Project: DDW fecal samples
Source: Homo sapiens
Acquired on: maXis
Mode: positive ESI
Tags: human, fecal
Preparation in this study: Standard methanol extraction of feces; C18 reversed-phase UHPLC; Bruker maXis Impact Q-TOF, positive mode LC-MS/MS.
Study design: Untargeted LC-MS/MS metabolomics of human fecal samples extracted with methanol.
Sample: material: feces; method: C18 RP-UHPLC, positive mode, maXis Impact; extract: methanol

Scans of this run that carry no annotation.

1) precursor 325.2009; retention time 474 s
269.137 / 12
325.202 / 100

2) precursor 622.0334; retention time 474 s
325.201 / 12
393.973 / 3
455.991 / 2
475.999 / 3
477.993 / 4
540.010 / 11
541.013 / 2
558.020 / 4
619.444 / 79
620.448 / 32
622.033 / 100

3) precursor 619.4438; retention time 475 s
289.948 / 1
290.931 / 1
325.202 / 1
331.956 / 1
351.961 / 1
353.957 / 1
393.975 / 3
413.980 / 2
415.976 / 2
455.990 / 2
457.985 / 1
475.996 / 2
477.993 / 5
540.010 / 13
541.014 / 1
558.022 / 5
619.444 / 100

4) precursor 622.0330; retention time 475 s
331.956 / 1
393.972 / 3
413.981 / 2
415.976 / 2
455.992 / 3
475.998 / 3
477.992 / 5
540.010 / 12
541.011 / 2
558.020 / 4
619.444 / 67
620.447 / 26
622.033 / 100

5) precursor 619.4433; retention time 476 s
125.993 / 1
287.948 / 1
289.946 / 1
309.952 / 1
331.957 / 2
333.951 / 1
351.963 / 1
353.959 / 1
393.975 / 3
413.981 / 2
415.975 / 2
455.991 / 2
457.987 / 1
475.997 / 3
477.992 / 6
478.990 / 1
540.010 / 15
541.012 / 1
558.021 / 5
619.444 / 100

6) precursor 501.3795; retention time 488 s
499.378 / 12
501.380 / 100

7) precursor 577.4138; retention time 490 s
285.177 / 3
303.185 / 10
397.349 / 100
398.352 / 31
399.357 / 4
415.361 / 4
575.417 / 66
577.421 / 4

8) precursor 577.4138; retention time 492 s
303.187 / 5
379.334 / 3
397.349 / 100
398.351 / 28
399.351 / 2
415.363 / 4
575.417 / 78
577.420 / 7

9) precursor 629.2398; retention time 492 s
261.111 / 33
262.112 / 8
287.093 / 6
409.129 / 30
410.126 / 9
507.194 / 7
508.209 / 5
629.243 / 100

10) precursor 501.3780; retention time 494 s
499.373 / 11
501.380 / 100

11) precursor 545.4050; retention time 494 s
151.113 / 4
215.127 / 5
283.262 / 11
545.405 / 100

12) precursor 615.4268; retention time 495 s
614.396 / 3
615.426 / 100

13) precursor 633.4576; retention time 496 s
631.423 / 12
633.458 / 100

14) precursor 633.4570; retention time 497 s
631.415 / 11
633.459 / 100

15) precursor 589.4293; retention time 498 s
409.349 / 39
410.359 / 9
411.356 / 4
587.408 / 4
589.432 / 100

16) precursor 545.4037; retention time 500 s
375.174 / 12
431.234 / 4
545.404 / 100

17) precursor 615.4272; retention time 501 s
613.434 / 3
615.426 / 100

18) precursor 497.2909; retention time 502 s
477.336 / 4
495.348 / 10
497.290 / 100

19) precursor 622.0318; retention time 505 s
289.945 / 1
291.939 / 1
331.955 / 1
333.953 / 1
351.962 / 1
353.958 / 1
373.966 / 1
393.971 / 3
413.980 / 2
415.975 / 2
455.989 / 2
457.988 / 1
475.997 / 3
477.991 / 5
478.992 / 1
540.009 / 11
541.011 / 2
558.018 / 4
622.032 / 100

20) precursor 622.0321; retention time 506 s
287.949 / 1
289.942 / 1
291.942 / 1
331.956 / 1
351.961 / 1
353.957 / 1
393.973 / 2
413.978 / 2
415.974 / 2
455.991 / 2
457.987 / 1
475.998 / 3
477.992 / 5
540.008 / 12
541.012 / 1
558.020 / 4
622.032 / 100

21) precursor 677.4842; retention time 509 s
379.281 / 4
538.518 / 9
675.444 / 6
677.485 / 100

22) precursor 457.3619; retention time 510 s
133.100 / 6
159.116 / 4
161.134 / 6
173.135 / 5
187.147 / 5
215.139 / 10
403.344 / 5
419.334 / 11
421.348 / 40
422.355 / 9
437.346 / 16
438.350 / 4
439.358 / 16
440.360 / 5
455.355 / 100

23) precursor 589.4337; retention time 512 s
393.354 / 9
411.363 / 70
412.368 / 18
587.391 / 10
589.430 / 100

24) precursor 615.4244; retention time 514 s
203.053 / 28
335.167 / 4
613.411 / 4
615.425 / 100

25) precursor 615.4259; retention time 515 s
201.044 / 2
203.054 / 12
204.055 / 3
613.402 / 4
615.427 / 100

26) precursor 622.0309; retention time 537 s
269.938 / 1
289.944 / 1
290.928 / 1
331.955 / 1
351.960 / 1
353.954 / 1
393.973 / 2
413.979 / 2
415.974 / 1
455.989 / 2
457.984 / 1
475.994 / 3
477.991 / 4
540.008 / 11
541.012 / 1
558.017 / 5
559.020 / 1
622.031 / 100

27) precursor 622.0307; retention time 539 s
289.945 / 1
291.941 / 1
329.959 / 1
331.956 / 1
351.960 / 1
353.957 / 1
373.966 / 1
393.972 / 3
413.979 / 1
415.974 / 2
455.989 / 3
457.988 / 1
475.995 / 3
477.991 / 5
478.991 / 1
540.008 / 13
541.011 / 2
558.017 / 5
559.022 / 1
622.031 / 100

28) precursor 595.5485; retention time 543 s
135.116 / 3
251.142 / 3
325.253 / 5
343.267 / 4
413.380 / 3
577.536 / 20
578.541 / 6
593.335 / 6
593.382 / 7
595.550 / 100

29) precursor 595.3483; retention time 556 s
465.196 / 4
537.269 / 4
539.282 / 10
540.290 / 10
551.369 / 7
592.432 / 6
593.331 / 15
593.418 / 12
595.348 / 100

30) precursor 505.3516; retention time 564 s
503.345 / 5
505.351 / 100

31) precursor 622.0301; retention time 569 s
287.948 / 1
289.944 / 1
331.955 / 1
333.951 / 1
351.960 / 1
353.957 / 1
393.970 / 3
413.978 / 2
415.974 / 2
455.988 / 2
457.985 / 1
475.994 / 3
477.990 / 5
478.987 / 1
540.007 / 12
541.010 / 1
558.018 / 5
622.030 / 100

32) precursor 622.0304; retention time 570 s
287.948 / 1
289.943 / 1
291.939 / 1
331.954 / 1
333.952 / 1
351.960 / 1
353.956 / 1
393.972 / 3
395.965 / 1
413.977 / 2
415.972 / 2
455.988 / 3
457.984 / 1
475.996 / 3
477.990 / 5
478.989 / 1
540.007 / 12
541.009 / 2
558.017 / 5
622.030 / 100

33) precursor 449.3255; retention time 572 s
107.087 / 4
167.076 / 4
447.323 / 19
449.325 / 100

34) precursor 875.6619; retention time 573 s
184.075 / 3
435.312 / 3
439.359 / 22
440.361 / 5
447.321 / 3
449.326 / 100
450.327 / 28
451.338 / 14
453.337 / 2

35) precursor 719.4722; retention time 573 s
211.094 / 4
227.129 / 5
437.215 / 9
438.222 / 3
509.382 / 3
531.369 / 12
532.366 / 6
619.535 / 2
716.473 / 3
717.454 / 8
717.490 / 8
719.472 / 100

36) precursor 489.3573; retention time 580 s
81.070 / 3
233.115 / 100
234.118 / 17
235.128 / 8
411.364 / 11
487.379 / 7
489.356 / 30

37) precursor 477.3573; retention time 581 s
474.361 / 22
475.365 / 10
477.357 / 100

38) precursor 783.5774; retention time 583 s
184.074 / 14
393.298 / 100
394.303 / 22
395.308 / 10
413.267 / 64
414.270 / 22
427.358 / 5
606.564 / 6
781.556 / 5
783.585 / 5

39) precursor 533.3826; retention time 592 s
223.132 / 2
249.110 / 3
250.105 / 2
251.123 / 2
282.281 / 4
531.367 / 4
533.384 / 100

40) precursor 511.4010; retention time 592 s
149.097 / 21
167.107 / 100
191.111 / 23
209.117 / 88

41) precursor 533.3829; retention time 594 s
119.088 / 2
282.280 / 3
531.370 / 3
533.384 / 100

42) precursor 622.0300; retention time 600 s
289.944 / 1
331.955 / 1
351.961 / 1
373.962 / 1
393.972 / 2
413.978 / 2
415.972 / 2
455.988 / 2
457.986 / 1
475.995 / 2
477.991 / 4
540.007 / 11
541.011 / 1
558.018 / 4
559.024 / 1
622.030 / 100

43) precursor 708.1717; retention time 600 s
413.291 / 10
704.621 / 5
705.490 / 5
706.489 / 8
708.172 / 100

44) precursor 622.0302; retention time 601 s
269.936 / 1
289.942 / 1
331.954 / 1
333.949 / 1
351.959 / 1
353.957 / 1
393.971 / 2
395.967 / 1
413.977 / 2
415.973 / 2
455.988 / 2
457.985 / 1
475.994 / 3
477.990 / 5
478.989 / 1
540.007 / 12
541.010 / 2
558.016 / 4
559.022 / 1
622.030 / 100

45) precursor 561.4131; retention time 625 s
275.126 / 15
559.400 / 17
559.483 / 8
559.534 / 4
561.416 / 100

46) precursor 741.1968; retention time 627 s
149.044 / 35
167.056 / 27
225.042 / 22
239.096 / 32
250.254 / 13
262.254 / 100
263.257 / 17
280.265 / 12
281.053 / 21
285.008 / 17
299.062 / 89
300.063 / 32
301.057 / 14
344.977 / 20
355.070 / 18
359.031 / 59
360.030 / 22
415.038 / 25
416.041 / 13
429.089 / 11
544.510 / 31
562.523 / 18

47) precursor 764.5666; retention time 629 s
762.548 / 4
764.567 / 100

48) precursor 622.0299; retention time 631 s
269.938 / 1
289.943 / 1
290.929 / 1
291.938 / 1
329.957 / 1
331.955 / 1
333.950 / 1
351.960 / 1
353.957 / 1
393.971 / 3
413.977 / 2
415.974 / 2
455.987 / 2
457.983 / 1
475.994 / 3
477.990 / 5
478.994 / 1
540.007 / 12
541.010 / 2
558.018 / 5
559.024 / 1
622.030 / 100

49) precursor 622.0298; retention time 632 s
287.948 / 1
289.944 / 1
329.957 / 1
331.954 / 1
351.960 / 1
353.956 / 1
393.970 / 2
413.977 / 2
415.974 / 2
455.989 / 2
457.985 / 1
475.994 / 2
477.991 / 4
540.007 / 12
541.010 / 2
558.018 / 4
559.022 / 1
622.030 / 100

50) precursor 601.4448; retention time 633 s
124.086 / 4
126.066 / 5
315.156 / 2
317.172 / 100
318.177 / 20
319.178 / 3
319.222 / 2
411.362 / 33
412.366 / 13
599.430 / 3
601.445 / 26

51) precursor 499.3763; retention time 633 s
133.102 / 4
215.105 / 40
216.112 / 4
238.255 / 3
242.241 / 4
256.264 / 5
480.476 / 9
499.375 / 100

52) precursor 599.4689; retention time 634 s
317.172 / 12
411.363 / 100
412.366 / 34
413.369 / 5

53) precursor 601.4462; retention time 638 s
315.156 / 12
316.164 / 2
317.173 / 100
318.175 / 21
319.187 / 8
411.361 / 31
412.368 / 11
598.477 / 2
599.430 / 10
601.443 / 32

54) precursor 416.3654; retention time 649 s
122.072 / 3
123.079 / 5
135.081 / 2
150.067 / 15
151.075 / 100
152.080 / 14
177.091 / 7
191.106 / 17
192.108 / 3
205.122 / 3
416.366 / 19

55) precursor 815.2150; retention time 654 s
149.045 / 30
167.056 / 27
221.084 / 11
225.045 / 35
239.095 / 42
240.098 / 10
241.092 / 9
281.051 / 11
285.012 / 27
299.062 / 63
300.061 / 16
301.056 / 13
355.069 / 100
356.072 / 35
357.071 / 19
359.027 / 34
360.031 / 13
361.029 / 11
415.038 / 21
416.043 / 13
420.000 / 9
429.085 / 9

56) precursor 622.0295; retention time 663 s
289.944 / 1
291.938 / 1
329.958 / 1
331.954 / 1
351.960 / 1
353.956 / 1
393.972 / 3
395.969 / 1
413.978 / 2
415.972 / 2
455.988 / 3
457.985 / 1
475.995 / 3
477.989 / 5
478.991 / 1
540.007 / 12
541.010 / 2
558.016 / 4
622.030 / 100

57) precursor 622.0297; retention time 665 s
289.943 / 1
329.957 / 1
331.953 / 1
351.960 / 1
373.966 / 1
393.971 / 3
413.977 / 2
415.972 / 2
455.988 / 2
457.986 / 1
475.993 / 3
477.988 / 5
478.989 / 1
540.007 / 12
541.010 / 2
558.017 / 4
559.016 / 1
622.029 / 100

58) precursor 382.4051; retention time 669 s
88.077 / 2
116.106 / 2
187.123 / 18
188.125 / 4
201.137 / 2
368.319 / 3
382.405 / 100

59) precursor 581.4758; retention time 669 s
133.103 / 5
250.251 / 9
262.254 / 87
263.257 / 8
280.265 / 12
282.279 / 6
418.252 / 12
474.314 / 19
530.379 / 7
544.515 / 10
558.016 / 7
562.514 / 6
581.479 / 100

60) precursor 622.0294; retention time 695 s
269.936 / 1
287.947 / 1
289.944 / 1
331.954 / 1
351.960 / 1
353.954 / 1
393.971 / 2
395.965 / 1
413.977 / 2
415.974 / 2
455.989 / 2
457.984 / 1
475.993 / 3
477.989 / 4
478.989 / 1
540.006 / 11
541.009 / 2
558.017 / 4
559.017 / 1
622.030 / 100
